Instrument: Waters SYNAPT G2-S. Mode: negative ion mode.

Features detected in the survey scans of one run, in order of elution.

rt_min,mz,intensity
9.97,900.490,7.4e2
9.97,887.452,5.8e2
9.97,717.523,5.5e2
9.98,343.227,3.4e3
9.98,792.559,1.7e3
9.98,984.532,1.6e3
9.98,952.510,9.3e2
9.98,487.261,8.7e2
9.98,738.512,8.7e2
9.98,765.417,7.7e2
10.00,892.484,2.2e3
10.00,610.333,1.4e3
10.00,720.370,1.0e3
10.00,923.477,9.1e2
10.00,852.497,7.8e2
10.00,913.522,7.7e2
10.00,880.508,6.8e2
10.00,875.456,6.3e2
10.02,522.319,1.3e3
10.02,508.303,1.2e3
10.02,889.460,7.4e2
10.02,737.520,6.7e2
10.02,809.440,4.7e2
10.03,979.500,2.8e3
10.03,954.539,2.5e3
10.03,926.516,1.8e3
10.03,353.216,1.1e3
10.03,922.495,1.1e3
10.03,946.494,1.1e3
10.03,1025.464,9.7e2
10.03,638.329,9.5e2
10.03,925.528,7.6e2
10.03,624.348,7.6e2
10.03,823.423,7.5e2
10.03,818.497,6.8e2
10.03,596.392,6.1e2
10.03,690.364,6.0e2
10.05,602.217,4.0e3
10.05,966.523,3.9e3
10.05,391.225,2.8e3
10.05,435.251,1.7e3
10.05,833.443,1.3e3
10.05,497.288,1.3e3
10.05,902.519,1.3e3
10.05,335.225,1.0e3
10.05,816.449,9.6e2
10.05,576.330,9.3e2
10.05,694.388,8.8e2
10.05,751.534,8.0e2
10.05,764.402,5.9e2
10.05,755.395,5.8e2
10.05,847.516,5.5e2
10.07,852.571,2.6e3
10.07,753.416,9.7e2
10.07,852.482,9.1e2
10.07,880.519,8.8e2
10.07,877.542,7.7e2
10.10,736.517,1.7e3
10.10,829.575,1.6e3
10.10,640.347,1.1e3
10.10,865.434,9.1e2
10.10,479.275,9.0e2
10.10,845.482,8.0e2
10.10,904.557,7.4e2
10.10,749.578,6.0e2
10.10,652.350,5.4e2
10.11,925.491,3.0e3
10.11,345.243,1.8e3
10.11,921.495,1.4e3
10.11,409.235,1.2e3
10.11,943.499,7.6e2
10.11,624.315,7.1e2
10.11,734.389,6.6e2
10.13,850.466,2.2e3
10.13,448.282,1.9e3
10.13,859.491,1.4e3
10.13,598.335,1.3e3
10.13,371.156,1.2e3
10.13,958.447,7.0e2
10.13,870.480,6.9e2
10.13,839.436,4.7e2
10.15,664.345,3.7e3
10.15,954.557,1.6e3
10.15,983.458,1.1e3
10.15,889.504,5.8e2
10.17,678.360,3.5e3
10.17,875.472,2.5e3
10.17,580.360,1.7e3
10.17,889.476,7.5e2
10.17,875.518,6.5e2
10.18,866.461,3.8e3
10.18,530.302,2.9e3
10.18,481.256,2.1e3
10.18,732.371,2.0e3
10.18,844.474,2.0e3
10.18,890.463,1.9e3
10.18,735.371,1.7e3
10.18,923.508,1.7e3
10.18,885.590,1.3e3
10.18,718.355,1.2e3
10.18,746.387,8.4e2
10.18,895.481,7.7e2
10.18,869.520,7.6e2
10.18,927.491,6.9e2
10.18,865.451,6.4e2
10.18,674.366,5.7e2
10.20,908.482,1.6e3
10.20,872.454,1.3e3
10.20,929.499,1.1e3
10.20,792.560,1.0e3
10.20,904.514,7.6e2
10.20,887.446,5.1e2
10.22,638.275,4.1e3
10.22,934.532,2.3e3
10.22,1023.640,1.3e3
10.22,905.501,1.2e3
10.22,903.540,1.1e3
10.22,790.418,1.1e3
10.22,936.517,8.7e2
10.22,534.261,7.5e2
10.22,753.423,6.8e2
10.22,723.515,6.1e2
10.22,906.459,5.7e2
10.23,331.263,2.0e3
10.23,874.471,1.8e3
10.23,926.494,1.4e3
10.23,495.308,1.1e3
10.23,894.540,1.0e3
10.23,279.233,7.8e2
10.25,879.523,7.4e2
10.25,944.477,7.0e2
10.25,278.188,6.8e2
10.28,616.361,3.0e3
10.28,502.291,2.2e3
10.28,789.416,1.3e3
10.28,851.476,1.1e3
10.28,417.240,7.0e2
10.28,889.461,6.9e2
10.30,849.456,2.3e3
10.30,822.435,1.9e3
10.30,961.481,1.5e3
10.30,951.501,1.5e3
10.30,419.156,1.2e3
10.30,923.490,9.7e2
10.30,848.533,9.5e2
10.30,890.502,7.0e2
10.30,901.495,6.1e2
10.31,873.454,2.1e3
10.31,880.595,1.9e3
10.31,935.539,1.7e3
10.31,864.450,1.5e3
10.31,807.428,1.5e3
10.31,494.360,1.5e3
10.31,624.348,1.4e3
10.31,134.895,1.4e3
10.31,893.504,1.2e3
10.31,295.228,1.2e3
10.31,521.287,1.1e3
10.31,845.427,1.1e3
10.31,850.443,1.1e3
10.31,926.513,8.7e2
10.31,905.514,8.2e2
10.31,876.523,7.6e2
10.31,896.490,7.2e2
10.31,853.485,6.5e2
10.31,136.892,5.7e2
10.33,875.486,3.6e3
10.33,807.501,3.5e3
10.33,622.335,3.5e3
10.33,704.375,2.9e3
10.33,909.493,2.4e3
10.33,917.533,2.0e3
10.33,855.499,2.0e3
10.33,676.344,1.5e3
10.33,935.509,1.4e3
10.33,900.523,1.4e3
10.33,455.313,1.2e3
10.33,924.511,1.1e3
10.33,906.501,1.1e3
10.33,793.555,9.3e2
10.33,860.492,9.2e2
10.33,815.430,8.8e2
10.33,903.489,8.8e2
10.33,875.530,8.5e2
10.33,897.489,8.0e2
10.33,822.413,7.8e2
10.33,812.525,7.7e2
10.33,803.625,7.2e2
10.33,863.423,7.2e2
10.33,808.546,7.1e2
10.33,763.402,7.1e2
10.33,636.350,6.6e2
10.33,879.445,6.0e2
10.33,663.335,5.8e2
10.33,796.579,5.8e2
10.33,835.420,5.1e2
10.35,891.482,3.9e3
10.35,999.637,3.1e3
10.35,907.479,2.9e3
10.35,893.531,1.5e3
10.35,853.575,1.4e3
10.35,916.521,1.3e3
10.35,892.523,1.2e3
10.35,921.492,1.0e3
10.35,887.490,9.4e2
10.35,634.370,8.0e2
10.35,863.489,7.8e2
10.35,715.506,7.6e2
10.35,849.507,7.1e2
10.35,810.551,6.6e2
10.35,782.497,5.5e2
10.37,867.515,1.7e3
10.37,504.307,1.5e3
10.37,907.527,1.2e3
10.37,778.509,1.1e3
10.37,869.476,8.5e2
10.37,463.283,8.4e2
10.37,664.382,5.6e2
10.38,840.574,2.4e3
10.38,895.550,2.2e3
10.38,634.334,1.7e3
10.38,152.996,1.2e3
10.38,733.375,8.6e2
10.38,889.473,8.4e2
10.40,847.517,9.3e2
10.40,772.400,6.8e2
10.42,616.360,3.9e3
10.42,957.440,1.9e3
10.42,908.482,1.7e3
10.42,891.522,1.2e3
10.42,871.440,9.2e2
10.42,877.545,8.0e2
10.42,897.507,6.0e2
10.43,960.460,1.4e3
10.43,192.083,8.1e2
10.43,1031.441,6.6e2
10.43,622.230,6.1e2
10.46,554.344,1.9e3
10.46,489.275,1.7e3
10.46,706.389,1.3e3
10.46,494.324,1.3e3
10.46,875.468,1.2e3
10.46,1009.470,9.4e2
10.46,888.487,9.1e2
10.46,1011.482,7.6e2
10.46,909.473,7.4e2
10.46,969.464,6.8e2
10.46,385.172,5.7e2
10.48,776.558,1.7e3
10.48,962.483,1.2e3
10.48,935.498,7.0e2
10.48,606.374,6.4e2
10.48,925.532,6.2e2
10.48,955.541,6.0e2
10.50,347.258,4.3e3
10.50,831.500,1.4e3
10.50,418.298,9.3e2
10.50,910.452,8.4e2
10.50,646.369,7.8e2
10.50,891.457,7.2e2
10.51,958.442,1.6e3
10.51,899.523,1.4e3
10.51,850.449,1.1e3
10.51,936.455,1.1e3
10.51,927.527,9.1e2
10.51,439.272,8.7e2
10.51,863.438,8.5e2
10.51,716.576,7.4e2
10.51,564.330,7.3e2
10.51,99.926,6.1e2
10.51,981.439,5.8e2
10.51,973.523,4.9e2
10.53,983.466,3.1e3
10.53,959.454,1.8e3
10.53,723.496,1.7e3
10.53,331.230,9.3e2
10.53,919.438,8.6e2
10.53,507.287,8.4e2
10.53,527.310,8.0e2
10.53,1001.467,6.5e2
10.53,621.370,6.4e2
10.53,825.545,6.2e2
10.53,805.507,6.2e2
10.53,1010.473,6.0e2
10.53,581.309,5.0e2
10.55,925.502,1.6e3
10.55,908.523,8.6e2
10.55,868.462,8.6e2
10.55,903.529,8.6e2
10.55,552.329,8.4e2
10.57,530.285,4.2e3
10.57,934.448,3.0e3
10.57,915.519,1.9e3
10.57,933.440,1.7e3
10.57,602.213,1.1e3
10.57,560.228,1.0e3
10.57,648.350,9.5e2
10.57,875.524,9.5e2
10.57,718.391,7.6e2
10.57,845.434,7.4e2
10.58,873.542,1.5e3
10.58,893.540,1.4e3
10.58,810.543,1.2e3
10.58,904.553,9.2e2
10.58,690.360,8.1e2
10.58,888.449,7.5e2
10.60,592.360,4.0e3
10.60,532.339,2.6e3
10.60,490.356,1.4e3
10.60,895.512,1.0e3
10.60,900.530,9.5e2
10.60,816.441,8.3e2
10.60,967.454,8.2e2
10.60,444.315,7.6e2
10.60,904.511,6.5e2
10.60,858.468,5.3e2
10.62,876.503,1.5e3
10.62,792.557,9.7e2
10.62,765.507,9.5e2
10.62,550.313,8.6e2
10.62,664.340,5.6e2
10.62,255.233,5.2e2
10.62,918.429,4.9e2
10.65,715.573,1.3e3
10.65,859.481,1.3e3
10.65,806.577,1.2e3
10.65,764.547,9.5e2
10.65,885.475,6.3e2
10.65,765.380,4.6e2
10.65,889.427,4.4e2
10.66,903.550,1.5e3
10.66,847.528,1.4e3
10.66,905.509,8.0e2
10.66,638.365,7.7e2
10.66,783.517,7.3e2
10.66,758.385,6.5e2
10.66,889.498,6.4e2
10.66,887.336,5.2e2
10.66,897.547,5.0e2
10.66,178.066,4.9e2
10.66,248.080,4.8e2
10.66,971.457,4.3e2
10.68,719.538,9.3e2
10.68,890.560,8.5e2
10.68,876.569,8.1e2
10.68,393.240,8.0e2
10.68,924.500,7.6e2
10.68,892.463,7.2e2
10.68,666.396,4.9e2
10.68,855.654,4.5e2
10.70,772.574,1.1e3
10.70,822.527,1.0e3
10.70,885.670,6.6e2
10.70,886.482,6.0e2
10.70,928.479,5.8e2
10.70,920.551,5.7e2
10.70,875.557,5.4e2
10.71,882.517,3.9e3
10.71,965.424,3.6e3
10.71,892.495,1.3e3
10.71,819.490,1.2e3
10.71,907.516,1.0e3
10.71,917.425,7.9e2
10.71,772.401,7.0e2
10.71,845.497,6.4e2
10.71,886.608,5.8e2
10.71,802.485,5.6e2
10.71,840.465,5.4e2
10.71,477.279,5.0e2
10.73,873.456,1.7e3
10.73,471.265,1.1e3
10.73,808.545,9.3e2
10.73,914.498,6.8e2
10.73,885.622,5.3e2
10.75,775.594,2.1e3
10.75,935.453,2.0e3
10.75,869.530,1.3e3
10.75,781.499,6.8e2
10.75,690.505,6.3e2
10.75,830.482,5.3e2
10.75,820.569,5.0e2
10.75,449.303,4.9e2
10.75,903.485,4.5e2
10.77,750.525,3.0e3
10.77,723.496,2.2e3
10.77,863.552,1.6e3
10.77,885.589,1.5e3
10.77,459.292,1.3e3
10.77,650.365,1.1e3
10.77,930.498,9.6e2
10.77,904.509,8.2e2
10.77,760.400,7.7e2
10.77,887.481,5.9e2
10.77,581.363,5.3e2
10.77,900.486,4.9e2
10.78,899.523,1.9e3
10.78,848.534,1.1e3
10.78,468.305,9.3e2
10.78,861.499,7.0e2
10.78,782.496,6.7e2
